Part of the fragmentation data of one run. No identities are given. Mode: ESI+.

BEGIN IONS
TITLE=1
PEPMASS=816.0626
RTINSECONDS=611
816.0576 213
813.6687 184
797.6628 307
796.6710 215
635.6266 287
634.6075 705
617.5082 215
616.6047 278
273.1819 243
215.1451 228
186.1242 298
184.0743 999
175.1336 434
117.0916 377
END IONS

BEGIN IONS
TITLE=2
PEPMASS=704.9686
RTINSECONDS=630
704.9595 155
663.4600 108
613.4841 65
605.5466 144
565.5580 97
563.5129 68
513.7024 75
429.2740 98
200.1205 162
185.0768 103
184.0736 999
157.1219 119
117.0910 68
115.0821 73
END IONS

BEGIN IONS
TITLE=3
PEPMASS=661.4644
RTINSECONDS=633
661.4659 999
659.4813 101
658.6307 127
523.4663 96
490.3569 110
467.3699 127
406.2346 111
405.2224 284
394.3441 97
278.2863 139
266.2703 91
264.2683 123
131.0367 103
121.0998 99
END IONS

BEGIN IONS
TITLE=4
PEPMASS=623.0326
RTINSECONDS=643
623.0380 500
621.4366 531
620.3788 999
559.0012 523
540.0068 785
477.9859 777
455.9922 603
393.9771 650
359.2067 508
282.2764 952
274.1779 515
266.2509 515
264.2677 872
177.1645 579
END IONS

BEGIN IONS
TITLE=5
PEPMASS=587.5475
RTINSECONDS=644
587.5458 999
585.6203 111
510.8406 115
494.1668 99
438.8069 137
438.2824 109
408.3814 125
371.2410 125
336.1660 129
244.2845 99
192.1725 117
130.1552 127
117.0867 119
87.0467 113
END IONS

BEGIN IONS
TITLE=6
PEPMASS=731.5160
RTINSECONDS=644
731.5222 149
686.4208 153
645.5355 151
633.5711 205
617.5067 328
591.5284 314
590.5146 281
589.5300 181
378.9986 149
206.1369 260
184.0739 999
145.0811 144
138.9062 172
87.0430 146
END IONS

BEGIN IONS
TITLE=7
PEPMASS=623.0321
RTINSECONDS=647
623.0355 999
620.3654 802
595.2958 457
566.3242 591
558.0184 795
540.0130 549
477.9994 760
475.9895 676
340.3524 457
268.2940 457
265.2670 570
264.2702 964
260.1720 493
250.2533 626
END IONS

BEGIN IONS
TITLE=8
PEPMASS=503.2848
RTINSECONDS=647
503.2843 999
501.5242 159
501.4142 126
493.7211 130
458.2787 128
457.2745 183
445.2435 108
411.2833 108
353.2304 90
339.6670 102
283.1606 136
218.9222 100
204.1819 110
187.9061 122
END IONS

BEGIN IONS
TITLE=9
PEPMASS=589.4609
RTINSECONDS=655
587.5476 999
587.4980 132
521.3810 99
504.5524 149
500.3418 109
419.2387 94
375.2659 103
354.8647 107
325.2459 97
310.3083 229
309.3268 176
223.1007 97
111.1205 107
90.9756 118
END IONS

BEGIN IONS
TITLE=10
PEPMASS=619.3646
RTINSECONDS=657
619.3616 999
617.3800 222
616.5689 255
559.5138 200
554.2740 186
553.3907 298
540.0037 506
477.9888 181
457.9709 224
313.1798 238
281.2973 189
264.2677 454
239.2406 192
121.1020 175
END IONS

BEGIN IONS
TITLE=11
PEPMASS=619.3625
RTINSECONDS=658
619.3670 999
617.5132 228
616.5756 360
563.1020 198
555.3867 151
554.3972 162
553.3842 431
498.9285 178
313.1218 178
283.2807 159
264.2657 491
169.1218 151
147.1017 277
117.0866 176
END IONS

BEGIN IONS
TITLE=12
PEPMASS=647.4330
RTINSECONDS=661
647.4324 602
644.5627 221
619.4573 156
351.2909 136
282.2844 236
266.2936 132
265.3052 152
265.2739 334
264.2684 999
264.1958 145
262.2522 277
252.2700 250
229.0548 138
177.1120 185
END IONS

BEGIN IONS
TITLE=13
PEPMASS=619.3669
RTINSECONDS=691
619.3656 999
617.4864 325
560.4165 261
558.0086 307
540.0100 646
477.9869 293
455.9733 270
291.9342 280
264.2671 760
250.2610 293
216.9294 275
168.1383 289
158.9645 270
107.9830 270
END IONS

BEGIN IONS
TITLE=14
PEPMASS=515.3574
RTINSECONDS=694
515.3526 999
513.4636 194
513.4230 155
469.3043 217
445.0125 168
417.2995 142
319.7982 145
284.2888 148
202.9509 176
189.1697 173
185.0098 160
162.9999 145
152.9843 145
121.0976 166
END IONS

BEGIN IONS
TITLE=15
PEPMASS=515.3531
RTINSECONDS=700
515.3517 999
427.2697 115
380.7842 124
363.7867 131
345.1246 138
335.1531 133
303.8209 124
284.2715 119
283.2748 150
256.2648 110
252.8775 131
231.1526 129
137.0172 110
89.0611 147
END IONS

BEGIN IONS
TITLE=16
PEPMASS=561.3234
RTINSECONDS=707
561.3269 999
559.5167 230
559.3828 469
559.2948 141
516.3149 308
515.4019 169
515.3218 206
478.9825 114
457.2773 163
399.8221 114
310.3127 153
207.0634 112
193.1962 122
183.0734 114
END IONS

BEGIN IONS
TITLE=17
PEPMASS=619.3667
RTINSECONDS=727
619.3620 999
617.5875 170
616.5849 179
576.3447 173
559.5139 304
541.0350 183
540.0072 442
332.9703 218
264.2698 221
262.1315 250
247.9271 170
226.9444 170
138.9110 189
90.9756 186
END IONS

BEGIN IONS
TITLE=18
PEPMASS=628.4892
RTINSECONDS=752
585.4202 117
561.5049 514
560.5019 999
527.3546 92
412.1717 94
337.1008 88
269.0387 115
209.0857 94
198.8604 90
181.0838 121
162.9953 111
124.0204 88
123.1210 90
82.9458 144
END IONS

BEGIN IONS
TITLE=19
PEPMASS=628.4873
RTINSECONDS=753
626.6592 65
585.0005 80
562.5886 72
562.5080 101
561.5011 548
560.6005 77
560.4976 999
527.3579 67
522.4894 73
503.6824 70
499.4532 75
473.0070 69
158.9647 72
90.9794 110
END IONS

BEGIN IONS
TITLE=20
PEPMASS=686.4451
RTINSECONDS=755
683.5175 88
631.5328 90
613.3276 114
601.5450 118
562.5468 88
561.5031 301
560.4997 999
545.5068 111
460.3441 90
362.1406 116
319.2196 93
190.1254 107
177.1145 100
109.0974 92
END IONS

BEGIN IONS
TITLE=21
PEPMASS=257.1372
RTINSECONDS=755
188.1122 75
188.0697 174
187.0625 74
186.0545 210
176.0677 133
175.0646 999
159.0451 73
147.0677 360
146.0603 441
136.0862 71
131.0710 75
130.0648 110
104.0495 69
75.9314 72
END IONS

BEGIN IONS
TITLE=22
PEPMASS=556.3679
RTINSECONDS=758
553.4694 756
520.7459 813
502.5587 999
304.7961 728
288.3116 714
283.2676 785
256.2591 642
240.0900 956
230.2232 771
216.9209 642
182.1818 871
175.1358 913
89.0613 856
87.0450 728
END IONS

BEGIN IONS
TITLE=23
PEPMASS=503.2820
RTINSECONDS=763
503.2786 999
488.4214 128
458.3195 174
457.2762 176
405.4143 99
399.2357 121
371.1568 117
353.2351 133
341.1851 140
315.1477 140
279.0709 135
264.2727 167
144.0632 128
93.0693 108
END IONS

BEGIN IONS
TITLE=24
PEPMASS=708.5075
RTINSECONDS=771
705.4391 170
664.5101 148
664.4533 281
663.4532 879
608.5299 196
608.3909 768
607.3872 999
552.3314 277
551.3276 832
538.3898 126
528.7772 137
496.2694 259
495.2643 390
440.2065 151
END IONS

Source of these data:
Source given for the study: Homo sapiens
Instrument: maXis
Preparation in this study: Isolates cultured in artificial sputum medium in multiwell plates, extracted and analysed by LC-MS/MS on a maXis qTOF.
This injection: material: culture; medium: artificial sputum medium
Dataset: CF Strains ASM Media
